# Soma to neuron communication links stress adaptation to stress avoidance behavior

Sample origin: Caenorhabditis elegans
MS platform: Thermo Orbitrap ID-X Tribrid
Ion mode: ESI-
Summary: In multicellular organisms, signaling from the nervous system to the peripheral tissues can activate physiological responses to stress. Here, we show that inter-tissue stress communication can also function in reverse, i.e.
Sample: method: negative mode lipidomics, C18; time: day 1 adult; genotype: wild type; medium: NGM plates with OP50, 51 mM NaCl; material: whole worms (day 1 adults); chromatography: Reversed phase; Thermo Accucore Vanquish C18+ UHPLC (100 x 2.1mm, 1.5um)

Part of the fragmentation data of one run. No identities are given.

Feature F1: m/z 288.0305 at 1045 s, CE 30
59.014 100
185.963 4
190.231 2
203.973 11
227.973 17
228.981 5
247.894 2

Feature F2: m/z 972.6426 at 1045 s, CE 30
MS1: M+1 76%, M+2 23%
101.934 6
141.017 40
157.051 5
158.975 100
159.067 22
159.977 7
183.131 5
284.046 5
477.509 4
632.603 5
816.672 12

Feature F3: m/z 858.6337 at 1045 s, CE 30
91.906 3
101.024 6
168.043 15
211.207 3
242.772 3
281.250 7
295.263 6
309.277 4
550.168 3
618.295 3
632.595 7
785.654 100
812.660 6

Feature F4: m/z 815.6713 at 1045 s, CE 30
89.025 4
91.028 1
100.933 1
101.024 4
101.933 1
102.028 1
113.024 3
119.035 4
120.039 2
152.175 1
168.043 84
169.046 2
179.059 1
281.249 3
326.317 1
483.651 1
633.603 3
634.607 3
635.608 6
652.617 1
653.616 4
815.665 100

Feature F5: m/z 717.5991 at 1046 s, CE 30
121.012 12
255.234 31
269.249 100
279.233 18
551.620 15

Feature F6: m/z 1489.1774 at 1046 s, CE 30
281.248 100
295.265 78
296.269 20
521.994 12
743.584 13
744.589 66
745.591 15
1205.319 12
1276.598 12

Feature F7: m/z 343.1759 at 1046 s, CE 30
51.121 34
54.314 31
59.014 100
61.694 36
141.838 33

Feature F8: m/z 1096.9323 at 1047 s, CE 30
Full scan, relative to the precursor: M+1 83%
812.661 100
923.567 90

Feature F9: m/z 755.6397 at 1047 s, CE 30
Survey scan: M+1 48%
295.264 100
307.266 70
477.831 51
586.676 63

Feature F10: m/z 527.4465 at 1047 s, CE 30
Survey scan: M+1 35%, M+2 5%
59.014 3
75.000 3
121.029 4
163.053 4
179.915 3
342.738 3
351.875 3
527.447 100

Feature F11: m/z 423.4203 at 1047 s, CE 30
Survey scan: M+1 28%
71.017 8
107.131 7
257.297 8
311.229 8
423.426 100

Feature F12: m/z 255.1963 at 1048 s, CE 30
87.009 9
255.197 100
